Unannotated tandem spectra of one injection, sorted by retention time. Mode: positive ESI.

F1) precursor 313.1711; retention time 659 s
m=147.083 i=8 | m=161.094 i=8 | m=189.090 i=6 | m=254.059 i=49 | m=255.057 i=4 | m=269.184 i=4 | m=282.051 i=100 | m=283.058 i=7 | m=299.055 i=6 | m=300.065 i=51

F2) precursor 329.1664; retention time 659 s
m=67.055 i=14 | m=95.052 i=13 | m=147.077 i=14 | m=159.084 i=28 | m=161.096 i=31 | m=173.059 i=63 | m=175.073 i=17 | m=185.096 i=25 | m=187.077 i=100 | m=189.095 i=17 | m=191.067 i=13 | m=199.074 i=14 | m=201.128 i=28 | m=213.088 i=33 | m=225.124 i=18 | m=227.105 i=15 | m=227.142 i=14 | m=243.141 i=64 | m=255.137 i=16 | m=259.098 i=18 | m=273.113 i=15 | m=311.157 i=14

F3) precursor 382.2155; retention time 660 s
m=147.078 i=30 | m=159.079 i=24 | m=161.097 i=78 | m=171.080 i=20 | m=185.100 i=20 | m=189.089 i=72 | m=191.070 i=37 | m=203.103 i=28 | m=205.086 i=42 | m=213.089 i=23 | m=213.127 i=27 | m=225.126 i=22 | m=239.103 i=20 | m=255.136 i=40 | m=257.121 i=24 | m=257.186 i=51 | m=269.187 i=59 | m=285.179 i=31 | m=295.172 i=24 | m=313.180 i=100 | m=314.181 i=24 | m=331.187 i=21

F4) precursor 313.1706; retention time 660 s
m=133.064 i=8 | m=136.017 i=5 | m=147.081 i=8 | m=159.081 i=6 | m=161.101 i=11 | m=171.080 i=7 | m=189.092 i=6 | m=239.107 i=10 | m=254.058 i=48 | m=257.113 i=6 | m=282.052 i=100 | m=283.055 i=7 | m=295.169 i=5 | m=300.063 i=53 | m=301.067 i=6

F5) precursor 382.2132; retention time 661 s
m=147.080 i=31 | m=159.084 i=18 | m=161.098 i=50 | m=175.073 i=20 | m=185.096 i=17 | m=187.113 i=25 | m=189.089 i=41 | m=190.092 i=16 | m=191.071 i=28 | m=201.127 i=22 | m=203.105 i=37 | m=205.085 i=28 | m=229.117 i=24 | m=239.105 i=23 | m=255.136 i=38 | m=257.119 i=25 | m=257.187 i=38 | m=269.192 i=37 | m=285.185 i=24 | m=313.180 i=100 | m=314.182 i=24 | m=331.191 i=17

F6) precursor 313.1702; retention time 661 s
m=121.032 i=4 | m=145.064 i=7 | m=147.082 i=9 | m=159.078 i=5 | m=161.096 i=14 | m=171.078 i=14 | m=175.073 i=6 | m=185.096 i=4 | m=189.092 i=13 | m=201.124 i=10 | m=213.129 i=5 | m=239.107 i=20 | m=253.121 i=6 | m=254.057 i=52 | m=255.135 i=8 | m=257.124 i=11 | m=258.125 i=4 | m=282.052 i=100 | m=295.170 i=5 | m=299.051 i=7 | m=300.061 i=47 | m=301.061 i=5

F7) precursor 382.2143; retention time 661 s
m=147.082 i=23 | m=159.083 i=18 | m=161.096 i=46 | m=171.081 i=15 | m=175.074 i=23 | m=187.110 i=18 | m=189.091 i=54 | m=191.072 i=20 | m=201.124 i=23 | m=203.107 i=21 | m=205.088 i=25 | m=213.124 i=19 | m=215.109 i=14 | m=217.083 i=15 | m=239.113 i=21 | m=255.139 i=23 | m=257.117 i=31 | m=257.190 i=43 | m=269.186 i=30 | m=285.186 i=20 | m=313.179 i=100 | m=314.188 i=26

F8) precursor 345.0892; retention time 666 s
m=69.032 i=13 | m=165.047 i=13 | m=171.081 i=12 | m=187.080 i=11 | m=205.091 i=12 | m=211.118 i=13 | m=225.129 i=13 | m=243.136 i=25 | m=253.117 i=12 | m=259.129 i=12 | m=265.161 i=19 | m=271.130 i=33 | m=283.168 i=21 | m=284.065 i=50 | m=285.074 i=11 | m=311.160 i=20 | m=312.069 i=88 | m=313.059 i=28 | m=329.176 i=20 | m=330.074 i=100 | m=330.278 i=12 | m=331.076 i=14

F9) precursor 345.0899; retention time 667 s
m=205.085 i=6 | m=213.086 i=6 | m=225.129 i=13 | m=231.107 i=6 | m=241.126 i=7 | m=243.134 i=9 | m=255.105 i=8 | m=259.136 i=10 | m=265.157 i=10 | m=267.177 i=11 | m=269.155 i=6 | m=271.129 i=14 | m=283.170 i=7 | m=283.218 i=6 | m=284.066 i=39 | m=293.155 i=12 | m=311.166 i=18 | m=312.063 i=100 | m=312.165 i=8 | m=313.065 i=18 | m=330.075 i=87 | m=331.075 i=31

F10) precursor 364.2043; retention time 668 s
m=151.112 i=13 | m=185.095 i=11 | m=187.084 i=12 | m=199.140 i=11 | m=213.124 i=9 | m=215.073 i=13 | m=225.078 i=9 | m=227.144 i=14 | m=243.103 i=9 | m=251.140 i=10 | m=253.141 i=10 | m=265.154 i=44 | m=266.162 i=11 | m=267.171 i=41 | m=268.185 i=16 | m=271.132 i=31 | m=283.177 i=10 | m=293.154 i=17 | m=311.166 i=100 | m=311.266 i=10 | m=312.171 i=32 | m=329.179 i=24

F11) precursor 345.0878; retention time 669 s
m=151.114 i=6 | m=171.086 i=7 | m=185.096 i=6 | m=187.078 i=8 | m=211.106 i=7 | m=215.071 i=10 | m=227.142 i=9 | m=255.105 i=7 | m=265.158 i=29 | m=267.175 i=23 | m=269.108 i=7 | m=271.131 i=22 | m=283.163 i=9 | m=284.068 i=45 | m=293.159 i=9 | m=311.162 i=25 | m=312.062 i=100 | m=312.163 i=6 | m=313.067 i=19 | m=329.168 i=8 | m=330.072 i=100 | m=331.078 i=17

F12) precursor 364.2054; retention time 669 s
m=151.113 i=15 | m=187.077 i=10 | m=199.115 i=10 | m=213.093 i=7 | m=215.070 i=18 | m=227.139 i=19 | m=229.088 i=14 | m=231.108 i=7 | m=251.139 i=12 | m=255.112 i=9 | m=265.160 i=48 | m=266.162 i=8 | m=267.173 i=29 | m=268.177 i=13 | m=271.130 i=33 | m=272.133 i=10 | m=283.171 i=22 | m=293.151 i=27 | m=311.162 i=100 | m=312.173 i=14 | m=329.177 i=23 | m=330.176 i=13

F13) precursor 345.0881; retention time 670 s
m=151.111 i=14 | m=159.079 i=9 | m=171.080 i=9 | m=187.075 i=19 | m=211.110 i=17 | m=213.091 i=14 | m=215.072 i=13 | m=225.129 i=8 | m=227.142 i=10 | m=265.163 i=38 | m=267.177 i=25 | m=271.132 i=32 | m=283.165 i=10 | m=284.067 i=46 | m=285.071 i=9 | m=293.156 i=14 | m=311.163 i=46 | m=312.062 i=100 | m=313.063 i=21 | m=329.171 i=11 | m=330.074 i=91 | m=331.078 i=16

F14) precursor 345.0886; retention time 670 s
m=151.112 i=11 | m=171.079 i=12 | m=189.053 i=8 | m=211.112 i=10 | m=213.093 i=8 | m=215.070 i=14 | m=225.121 i=8 | m=227.106 i=7 | m=227.148 i=14 | m=229.086 i=7 | m=265.159 i=32 | m=267.173 i=25 | m=271.132 i=28 | m=283.165 i=11 | m=284.067 i=35 | m=293.149 i=14 | m=311.164 i=35 | m=312.064 i=95 | m=313.063 i=17 | m=329.172 i=9 | m=330.076 i=100 | m=331.073 i=16

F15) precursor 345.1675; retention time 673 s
m=81.072 i=30 | m=159.079 i=27 | m=205.091 i=21 | m=213.094 i=18 | m=215.078 i=22 | m=223.107 i=20 | m=225.126 i=22 | m=227.107 i=20 | m=245.112 i=22 | m=253.130 i=23 | m=259.091 i=44 | m=259.122 i=26 | m=265.159 i=43 | m=267.173 i=37 | m=271.135 i=50 | m=284.066 i=30 | m=293.152 i=38 | m=311.166 i=44 | m=312.063 i=100 | m=313.070 i=34 | m=327.158 i=19 | m=330.072 i=69

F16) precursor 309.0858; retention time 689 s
m=67.054 i=8 | m=79.053 i=16 | m=91.054 i=13 | m=95.083 i=9 | m=97.102 i=21 | m=105.087 i=9 | m=107.047 i=8 | m=107.083 i=15 | m=109.077 i=13 | m=119.054 i=22 | m=119.085 i=13 | m=123.082 i=14 | m=135.080 i=9 | m=147.044 i=100 | m=148.052 i=14 | m=175.076 i=9 | m=187.111 i=11 | m=189.085 i=9 | m=217.084 i=25 | m=245.161 i=9 | m=273.139 i=8 | m=273.217 i=9

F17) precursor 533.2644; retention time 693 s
m=137.099 i=5 | m=165.076 i=5 | m=181.050 i=14 | m=184.074 i=12 | m=203.075 i=27 | m=207.067 i=6 | m=221.078 i=100 | m=222.089 i=13 | m=235.103 i=4 | m=249.106 i=6 | m=315.196 i=22 | m=315.244 i=8 | m=316.196 i=8 | m=333.206 i=87 | m=333.354 i=5 | m=334.206 i=15 | m=351.219 i=8 | m=368.131 i=4 | m=403.138 i=10 | m=404.263 i=6 | m=498.281 i=6

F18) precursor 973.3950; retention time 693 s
m=163.039 i=8 | m=181.050 i=4 | m=325.090 i=46 | m=326.090 i=6 | m=485.254 i=100 | m=486.253 i=38 | m=486.384 i=5 | m=487.266 i=6 | m=503.260 i=9 | m=631.318 i=13 | m=632.313 i=6 | m=647.282 i=4

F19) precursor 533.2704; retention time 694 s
m=177.088 i=6 | m=177.132 i=8 | m=181.048 i=6 | m=183.066 i=5 | m=184.072 i=6 | m=203.068 i=17 | m=207.066 i=9 | m=221.079 i=100 | m=222.088 i=6 | m=223.083 i=8 | m=235.091 i=10 | m=248.116 i=5 | m=277.161 i=6 | m=289.207 i=6 | m=315.196 i=30 | m=315.279 i=7 | m=316.199 i=7 | m=333.207 i=70 | m=334.208 i=20 | m=351.209 i=11

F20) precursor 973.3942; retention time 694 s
m=163.036 i=10 | m=325.093 i=27 | m=471.139 i=5 | m=485.254 i=100 | m=486.256 i=30 | m=487.267 i=4 | m=503.269 i=5 | m=631.317 i=8 | m=632.319 i=5 | m=647.358 i=4

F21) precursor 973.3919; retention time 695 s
m=163.035 i=9 | m=309.099 i=6 | m=325.092 i=34 | m=483.215 i=6 | m=485.254 i=100 | m=486.253 i=24 | m=487.266 i=6 | m=503.265 i=6 | m=631.310 i=12 | m=632.320 i=4 | m=647.287 i=6 | m=809.338 i=5

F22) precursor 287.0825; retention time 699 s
m=91.057 i=5 | m=119.051 i=17 | m=119.120 i=6 | m=147.044 i=53 | m=148.049 i=5 | m=167.032 i=100 | m=168.034 i=13 | m=269.115 i=5

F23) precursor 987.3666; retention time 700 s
m=163.035 i=17 | m=325.089 i=43 | m=369.110 i=6 | m=481.217 i=13 | m=485.293 i=6 | m=499.234 i=100 | m=499.340 i=9 | m=500.233 i=30 | m=501.229 i=7 | m=517.251 i=29 | m=518.247 i=10 | m=519.247 i=8 | m=645.385 i=6 | m=661.251 i=7 | m=663.320 i=10 | m=663.414 i=6 | m=664.338 i=6 | m=679.272 i=5

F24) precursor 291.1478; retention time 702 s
m=79.051 i=16 | m=81.068 i=15 | m=91.052 i=8 | m=95.087 i=8 | m=119.085 i=12 | m=147.082 i=34 | m=159.080 i=28 | m=161.096 i=44 | m=171.083 i=11 | m=173.093 i=41 | m=174.103 i=12 | m=175.074 i=26 | m=175.110 i=8 | m=185.098 i=9 | m=187.109 i=27 | m=189.062 i=21 | m=189.089 i=45 | m=189.122 i=19 | m=203.071 i=15 | m=217.087 i=100 | m=218.084 i=10 | m=229.159 i=25

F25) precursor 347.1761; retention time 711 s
m=69.072 i=29 | m=70.072 i=11 | m=95.086 i=6 | m=107.084 i=7 | m=117.068 i=11 | m=145.065 i=37 | m=147.081 i=9 | m=161.098 i=7 | m=173.059 i=35 | m=204.048 i=7 | m=205.090 i=6 | m=215.137 i=6 | m=219.063 i=100 | m=220.068 i=18 | m=227.095 i=6 | m=229.123 i=10 | m=237.083 i=13 | m=265.151 i=6 | m=273.177 i=6 | m=283.174 i=6 | m=283.259 i=8 | m=301.178 i=6

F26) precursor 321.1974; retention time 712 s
m=70.078 i=8 | m=81.067 i=11 | m=145.054 i=6 | m=147.079 i=7 | m=153.054 i=28 | m=154.055 i=7 | m=159.124 i=7 | m=161.060 i=10 | m=173.060 i=16 | m=175.077 i=8 | m=179.070 i=37 | m=191.071 i=9 | m=193.086 i=100 | m=194.091 i=13 | m=207.103 i=22 | m=219.104 i=12 | m=220.143 i=7 | m=233.122 i=12 | m=234.119 i=9 | m=235.110 i=6 | m=243.168 i=9 | m=247.131 i=20

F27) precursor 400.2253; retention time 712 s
m=69.068 i=21 | m=81.072 i=10 | m=111.117 i=9 | m=153.054 i=19 | m=163.075 i=9 | m=173.061 i=12 | m=179.076 i=19 | m=191.070 i=13 | m=191.099 i=14 | m=193.086 i=100 | m=194.087 i=15 | m=207.104 i=11 | m=219.067 i=18 | m=221.079 i=15 | m=233.113 i=16 | m=245.188 i=9 | m=247.139 i=12 | m=283.167 i=11 | m=303.196 i=15 | m=319.189 i=12 | m=329.181 i=8 | m=347.183 i=13

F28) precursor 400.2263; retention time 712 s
m=69.070 i=23 | m=109.102 i=12 | m=111.115 i=12 | m=135.124 i=7 | m=139.036 i=12 | m=153.055 i=21 | m=159.113 i=8 | m=173.060 i=15 | m=175.075 i=16 | m=179.073 i=24 | m=193.086 i=100 | m=194.091 i=21 | m=207.098 i=17 | m=219.064 i=22 | m=233.118 i=12 | m=247.137 i=11 | m=255.094 i=8 | m=273.183 i=11 | m=301.236 i=9 | m=319.183 i=12 | m=329.172 i=13 | m=347.179 i=9

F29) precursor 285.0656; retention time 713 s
m=79.052 i=17 | m=117.072 i=17 | m=147.080 i=18 | m=167.061 i=18 | m=175.105 i=19 | m=187.062 i=22 | m=187.102 i=29 | m=201.132 i=24 | m=231.094 i=19 | m=231.170 i=16 | m=242.061 i=45 | m=270.056 i=100 | m=271.055 i=18

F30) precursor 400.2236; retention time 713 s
m=69.069 i=24 | m=95.085 i=9 | m=109.098 i=8 | m=111.115 i=14 | m=147.077 i=9 | m=153.053 i=34 | m=161.060 i=10 | m=175.079 i=15 | m=179.069 i=30 | m=193.086 i=100 | m=207.103 i=10 | m=219.066 i=15 | m=219.098 i=17 | m=233.115 i=12 | m=237.071 i=9 | m=247.134 i=13 | m=283.166 i=8 | m=303.195 i=14 | m=311.161 i=7 | m=319.187 i=11 | m=321.202 i=8 | m=347.189 i=12

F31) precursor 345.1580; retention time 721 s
m=69.069 i=40 | m=111.110 i=9 | m=129.067 i=9 | m=145.063 i=23 | m=147.108 i=17 | m=163.079 i=7 | m=173.060 i=47 | m=174.061 i=8 | m=175.074 i=8 | m=176.083 i=7 | m=177.094 i=8 | m=191.068 i=9 | m=191.104 i=19 | m=205.091 i=16 | m=219.068 i=100 | m=220.065 i=11 | m=237.077 i=20 | m=259.166 i=10 | m=301.169 i=10 | m=327.159 i=39 | m=328.164 i=15 | m=328.213 i=8

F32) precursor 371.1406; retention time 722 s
m=67.052 i=8 | m=95.048 i=100 | m=203.068 i=9 | m=229.083 i=5 | m=231.063 i=29 | m=243.062 i=10 | m=244.076 i=11 | m=245.082 i=18 | m=246.100 i=6 | m=252.113 i=4 | m=255.062 i=6 | m=255.156 i=6 | m=257.081 i=5 | m=265.122 i=10 | m=278.106 i=7 | m=279.105 i=11 | m=283.119 i=8 | m=293.124 i=12 | m=311.128 i=22 | m=321.116 i=9 | m=339.121 i=30 | m=340.126 i=15

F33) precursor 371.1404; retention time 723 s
m=67.055 i=16 | m=95.050 i=100 | m=96.050 i=7 | m=203.067 i=9 | m=227.065 i=9 | m=229.049 i=9 | m=231.066 i=30 | m=241.083 i=7 | m=244.074 i=18 | m=245.081 i=24 | m=246.084 i=7 | m=255.072 i=6 | m=255.098 i=7 | m=257.081 i=6 | m=265.123 i=9 | m=279.102 i=15 | m=283.138 i=7 | m=293.117 i=20 | m=311.128 i=26 | m=321.117 i=7 | m=339.122 i=50 | m=340.127 i=13

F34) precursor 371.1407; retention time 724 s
m=67.054 i=16 | m=81.069 i=6 | m=95.049 i=100 | m=96.050 i=6 | m=227.095 i=6 | m=229.053 i=7 | m=229.086 i=6 | m=231.066 i=36 | m=243.063 i=9 | m=244.072 i=12 | m=245.081 i=20 | m=246.083 i=5 | m=255.068 i=11 | m=257.082 i=6 | m=265.119 i=12 | m=279.101 i=15 | m=283.122 i=6 | m=293.119 i=13 | m=311.128 i=23 | m=321.115 i=10 | m=339.123 i=43 | m=340.124 i=12

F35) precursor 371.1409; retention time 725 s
m=67.054 i=15 | m=81.071 i=6 | m=95.049 i=100 | m=96.052 i=9 | m=227.069 i=6 | m=229.051 i=7 | m=229.090 i=6 | m=231.065 i=37 | m=243.067 i=11 | m=244.073 i=13 | m=245.080 i=23 | m=255.084 i=6 | m=257.081 i=10 | m=265.123 i=10 | m=279.103 i=11 | m=283.103 i=7 | m=283.138 i=6 | m=293.119 i=16 | m=311.130 i=19 | m=321.113 i=8 | m=339.121 i=40 | m=340.125 i=12

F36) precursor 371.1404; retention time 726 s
m=67.054 i=22 | m=81.069 i=6 | m=83.012 i=7 | m=95.050 i=100 | m=96.056 i=8 | m=203.072 i=6 | m=231.065 i=42 | m=237.131 i=6 | m=243.063 i=12 | m=244.073 i=19 | m=245.082 i=27 | m=255.064 i=11 | m=255.114 i=6 | m=257.078 i=7 | m=265.128 i=8 | m=279.099 i=15 | m=283.119 i=8 | m=293.117 i=17 | m=311.128 i=26 | m=321.112 i=10 | m=339.123 i=41 | m=340.124 i=10

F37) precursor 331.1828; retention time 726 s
m=67.054 i=90 | m=68.058 i=10 | m=79.055 i=46 | m=81.071 i=15 | m=91.055 i=20 | m=95.084 i=18 | m=105.069 i=13 | m=107.085 i=100 | m=125.097 i=7 | m=161.098 i=9 | m=187.078 i=7 | m=189.090 i=23 | m=205.085 i=10 | m=207.102 i=52 | m=208.105 i=14 | m=231.098 i=14 | m=232.111 i=7 | m=233.103 i=7 | m=241.199 i=7 | m=243.099 i=7 | m=245.116 i=14 | m=269.190 i=8

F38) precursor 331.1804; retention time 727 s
m=67.055 i=88 | m=68.056 i=6 | m=79.054 i=39 | m=80.058 i=5 | m=91.055 i=18 | m=95.087 i=13 | m=105.070 i=8 | m=107.085 i=100 | m=125.095 i=12 | m=161.097 i=14 | m=167.072 i=12 | m=187.073 i=6 | m=189.089 i=28 | m=205.086 i=7 | m=207.103 i=53 | m=208.106 i=7 | m=217.127 i=5 | m=231.102 i=14 | m=232.109 i=11 | m=245.119 i=6 | m=269.189 i=5 | m=313.179 i=6

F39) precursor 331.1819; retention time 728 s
m=67.054 i=92 | m=79.054 i=39 | m=81.070 i=11 | m=91.055 i=18 | m=95.086 i=12 | m=105.070 i=9 | m=107.086 i=100 | m=108.089 i=13 | m=125.096 i=14 | m=159.080 i=8 | m=161.098 i=9 | m=167.070 i=8 | m=187.076 i=6 | m=189.090 i=25 | m=205.083 i=8 | m=207.101 i=74 | m=208.106 i=8 | m=217.123 i=6 | m=231.101 i=12 | m=232.108 i=11 | m=245.114 i=6 | m=313.177 i=5

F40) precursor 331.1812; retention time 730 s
m=67.054 i=98 | m=68.057 i=6 | m=79.054 i=40 | m=81.069 i=12 | m=91.054 i=17 | m=95.087 i=11 | m=105.069 i=9 | m=107.085 i=100 | m=108.088 i=11 | m=125.096 i=6 | m=159.078 i=7 | m=161.094 i=7 | m=167.071 i=5 | m=187.076 i=9 | m=189.091 i=21 | m=190.095 i=5 | m=193.084 i=5 | m=205.085 i=8 | m=207.102 i=69 | m=208.103 i=8 | m=231.103 i=12 | m=232.109 i=10

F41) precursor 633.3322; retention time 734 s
m=255.174 i=7 | m=259.131 i=7 | m=299.164 i=100 | m=300.169 i=18 | m=317.176 i=35 | m=318.179 i=7

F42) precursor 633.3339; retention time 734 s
m=255.176 i=7 | m=259.133 i=7 | m=299.164 i=100 | m=300.167 i=15 | m=317.173 i=33 | m=318.177 i=7

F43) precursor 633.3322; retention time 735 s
m=255.173 i=8 | m=259.132 i=7 | m=299.163 i=100 | m=300.168 i=17 | m=317.175 i=28 | m=318.178 i=5

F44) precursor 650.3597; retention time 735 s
m=259.135 i=8 | m=299.164 i=100 | m=300.165 i=20 | m=317.176 i=78 | m=318.176 i=25 | m=334.202 i=10

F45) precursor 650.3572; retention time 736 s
m=259.130 i=7 | m=297.188 i=5 | m=299.165 i=100 | m=300.170 i=14 | m=317.173 i=90 | m=318.172 i=21 | m=334.203 i=18

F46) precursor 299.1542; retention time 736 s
m=71.049 i=35 | m=111.078 i=21 | m=145.064 i=30 | m=157.066 i=19 | m=159.080 i=49 | m=160.089 i=60 | m=161.092 i=19 | m=171.080 i=66 | m=172.082 i=18 | m=173.095 i=47 | m=185.098 i=23 | m=188.084 i=33 | m=192.081 i=27 | m=197.089 i=18 | m=199.112 i=39 | m=213.127 i=47 | m=215.139 i=53 | m=239.106 i=21 | m=241.123 i=100 | m=242.127 i=33 | m=259.133 i=94 | m=260.136 i=17

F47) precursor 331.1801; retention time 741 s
m=67.055 i=100 | m=79.053 i=32 | m=81.071 i=11 | m=91.054 i=19 | m=105.070 i=12 | m=107.086 i=99 | m=108.086 i=11 | m=109.098 i=10 | m=125.096 i=10 | m=159.079 i=7 | m=167.066 i=8 | m=187.083 i=7 | m=189.092 i=23 | m=191.071 i=7 | m=205.081 i=10 | m=207.101 i=60 | m=208.108 i=11 | m=215.136 i=8 | m=231.100 i=17 | m=232.116 i=8 | m=245.124 i=8 | m=259.138 i=8

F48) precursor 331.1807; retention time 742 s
m=67.054 i=100 | m=79.054 i=45 | m=81.068 i=9 | m=91.056 i=21 | m=95.086 i=8 | m=105.067 i=9 | m=107.085 i=88 | m=108.090 i=7 | m=125.095 i=9 | m=143.083 i=7 | m=159.078 i=7 | m=161.093 i=10 | m=187.076 i=7 | m=189.088 i=29 | m=205.087 i=7 | m=207.101 i=50 | m=208.102 i=11 | m=231.104 i=14 | m=232.151 i=7 | m=245.123 i=7 | m=313.186 i=12 | m=315.188 i=6

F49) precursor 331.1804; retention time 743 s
m=67.054 i=100 | m=79.054 i=35 | m=81.069 i=17 | m=91.053 i=13 | m=93.069 i=6 | m=95.085 i=16 | m=105.068 i=11 | m=107.085 i=93 | m=108.089 i=10 | m=125.095 i=8 | m=131.083 i=6 | m=159.084 i=11 | m=161.097 i=6 | m=173.094 i=5 | m=187.074 i=7 | m=189.091 i=21 | m=205.087 i=6 | m=207.103 i=67 | m=208.103 i=7 | m=231.100 i=13 | m=232.109 i=6 | m=315.198 i=5

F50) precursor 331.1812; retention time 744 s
m=67.054 i=96 | m=68.056 i=6 | m=79.054 i=36 | m=81.067 i=8 | m=91.055 i=12 | m=95.083 i=13 | m=105.068 i=9 | m=107.086 i=100 | m=108.089 i=9 | m=125.097 i=6 | m=159.081 i=8 | m=161.093 i=10 | m=167.070 i=9 | m=189.092 i=30 | m=205.084 i=9 | m=207.101 i=57 | m=208.105 i=10 | m=231.104 i=19 | m=232.109 i=11 | m=245.119 i=12 | m=259.141 i=6 | m=313.180 i=6

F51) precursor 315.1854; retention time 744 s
m=107.054 i=13 | m=109.103 i=20 | m=159.083 i=16 | m=171.082 i=24 | m=173.095 i=13 | m=187.078 i=13 | m=189.089 i=23 | m=195.088 i=13 | m=199.117 i=16 | m=207.105 i=50 | m=213.126 i=16 | m=219.106 i=16 | m=229.117 i=14 | m=231.114 i=21 | m=232.110 i=23 | m=233.121 i=17 | m=239.112 i=15 | m=241.122 i=29 | m=245.117 i=100 | m=257.126 i=13 | m=259.138 i=39 | m=269.177 i=15

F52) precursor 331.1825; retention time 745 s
m=67.054 i=83 | m=79.054 i=22 | m=81.070 i=8 | m=91.055 i=11 | m=95.086 i=8 | m=105.071 i=10 | m=107.085 i=100 | m=108.089 i=13 | m=109.100 i=7 | m=125.096 i=18 | m=159.080 i=10 | m=161.096 i=7 | m=167.067 i=7 | m=187.073 i=7 | m=189.092 i=25 | m=205.084 i=12 | m=207.102 i=61 | m=208.111 i=9 | m=231.104 i=14 | m=232.113 i=9 | m=245.115 i=10 | m=315.190 i=8

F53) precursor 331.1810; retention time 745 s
m=67.054 i=98 | m=68.057 i=10 | m=79.053 i=42 | m=81.069 i=21 | m=91.056 i=16 | m=95.085 i=11 | m=105.070 i=19 | m=107.085 i=100 | m=108.092 i=10 | m=121.067 i=9 | m=125.097 i=10 | m=153.053 i=9 | m=159.081 i=10 | m=161.102 i=14 | m=187.071 i=8 | m=189.096 i=27 | m=205.082 i=10 | m=207.101 i=73 | m=208.107 i=10 | m=217.080 i=9 | m=231.103 i=16 | m=232.108 i=11

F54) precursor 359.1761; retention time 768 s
m=93.071 i=100 | m=94.073 i=10 | m=95.087 i=11 | m=107.088 i=6 | m=121.065 i=15 | m=136.023 i=5 | m=159.097 i=8 | m=189.092 i=6 | m=189.145 i=5 | m=205.084 i=10 | m=207.105 i=32 | m=208.103 i=9 | m=217.083 i=15 | m=218.085 i=8 | m=228.132 i=5 | m=231.097 i=17 | m=243.105 i=10 | m=245.115 i=16 | m=271.131 i=10 | m=281.148 i=6 | m=299.165 i=8 | m=359.177 i=14

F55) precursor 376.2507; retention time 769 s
m=197.088 i=9 | m=208.183 i=8 | m=209.129 i=35 | m=218.127 i=13 | m=275.178 i=15 | m=275.225 i=9 | m=276.177 i=12 | m=292.203 i=100 | m=292.322 i=9 | m=293.190 i=59 | m=294.197 i=23 | m=302.186 i=100 | m=303.196 i=36 | m=358.259 i=18

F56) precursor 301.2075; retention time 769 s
m=69.069 i=15 | m=121.065 i=13 | m=133.064 i=17 | m=135.078 i=16 | m=147.079 i=46 | m=159.079 i=23 | m=161.095 i=98 | m=162.101 i=22 | m=171.082 i=14 | m=173.098 i=34 | m=175.111 i=58 | m=185.098 i=15 | m=187.111 i=12 | m=189.090 i=32 | m=191.105 i=31 | m=201.125 i=12 | m=209.133 i=19 | m=213.130 i=13 | m=215.143 i=100 | m=227.143 i=77 | m=228.143 i=24 | m=283.206 i=19

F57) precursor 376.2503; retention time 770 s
m=57.071 i=6 | m=126.059 i=4 | m=208.141 i=8 | m=209.126 i=55 | m=210.120 i=8 | m=218.130 i=6 | m=219.109 i=4 | m=269.110 i=6 | m=275.176 i=7 | m=291.237 i=5 | m=292.200 i=76 | m=293.184 i=54 | m=294.191 i=9 | m=302.187 i=100 | m=303.195 i=17 | m=358.242 i=15 | m=358.306 i=6 | m=359.252 i=8

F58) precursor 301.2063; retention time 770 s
m=69.070 i=14 | m=133.063 i=13 | m=147.080 i=29 | m=159.081 i=22 | m=161.096 i=100 | m=162.100 i=12 | m=171.078 i=13 | m=173.099 i=26 | m=175.075 i=19 | m=175.111 i=38 | m=185.094 i=14 | m=187.110 i=10 | m=189.092 i=17 | m=189.121 i=14 | m=191.105 i=17 | m=201.125 i=9 | m=209.131 i=18 | m=215.142 i=71 | m=216.147 i=15 | m=227.143 i=44 | m=228.144 i=9 | m=283.205 i=11

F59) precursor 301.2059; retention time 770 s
m=69.071 i=9 | m=133.063 i=10 | m=147.082 i=23 | m=159.080 i=25 | m=161.097 i=100 | m=162.101 i=12 | m=173.096 i=30 | m=175.076 i=17 | m=175.112 i=35 | m=185.096 i=13 | m=189.090 i=19 | m=189.126 i=11 | m=191.105 i=25 | m=201.132 i=11 | m=209.133 i=20 | m=213.127 i=11 | m=215.145 i=85 | m=216.147 i=11 | m=227.144 i=51 | m=228.143 i=16 | m=245.153 i=9 | m=283.204 i=13

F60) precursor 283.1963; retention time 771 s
m=67.067 i=18 | m=171.079 i=24 | m=185.094 i=41 | m=186.107 i=25 | m=187.117 i=27 | m=199.112 i=17 | m=199.151 i=26 | m=201.137 i=21 | m=209.131 i=26 | m=212.117 i=17 | m=213.135 i=25 | m=215.141 i=22 | m=225.141 i=20 | m=227.147 i=100 | m=228.153 i=25 | m=240.149 i=19 | m=241.155 i=22

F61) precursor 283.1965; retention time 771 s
m=81.089 i=10 | m=159.084 i=11 | m=171.079 i=19 | m=172.086 i=17 | m=173.093 i=17 | m=185.095 i=24 | m=198.110 i=12 | m=199.108 i=18 | m=199.175 i=10 | m=200.115 i=10 | m=213.125 i=40 | m=215.145 i=13 | m=218.911 i=12 | m=227.146 i=100 | m=228.150 i=14 | m=228.216 i=11 | m=229.155 i=10 | m=241.158 i=38 | m=241.208 i=10 | m=242.159 i=24 | m=254.166 i=16 | m=255.185 i=16

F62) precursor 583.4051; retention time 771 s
m=109.099 i=44 | m=110.109 i=6 | m=175.109 i=15 | m=229.154 i=10 | m=239.138 i=5 | m=269.192 i=6 | m=283.203 i=29 | m=284.207 i=6 | m=453.283 i=9 | m=455.290 i=11 | m=456.268 i=6 | m=497.336 i=6 | m=509.353 i=14 | m=510.328 i=8 | m=511.342 i=6 | m=527.372 i=6 | m=528.346 i=7 | m=537.436 i=6 | m=565.399 i=100 | m=566.404 i=63 | m=567.414 i=8 | m=583.412 i=34

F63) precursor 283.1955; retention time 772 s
m=93.068 i=12 | m=171.072 i=19 | m=172.087 i=10 | m=173.101 i=18 | m=182.069 i=9 | m=185.100 i=21 | m=199.113 i=16 | m=201.126 i=19 | m=212.118 i=9 | m=213.132 i=23 | m=215.143 i=14 | m=226.136 i=11 | m=227.142 i=100 | m=227.186 i=21 | m=228.151 i=16 | m=239.142 i=10 | m=241.163 i=49 | m=254.174 i=11 | m=265.187 i=9 | m=268.206 i=9

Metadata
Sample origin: Eremophila denticulata
Mass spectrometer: micrOTOF-Q II
Preparation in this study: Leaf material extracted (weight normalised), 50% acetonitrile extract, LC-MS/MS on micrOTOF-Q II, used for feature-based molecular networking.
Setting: southwestern temperate
Phylogenetic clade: h14
Material: leaf extract
Title: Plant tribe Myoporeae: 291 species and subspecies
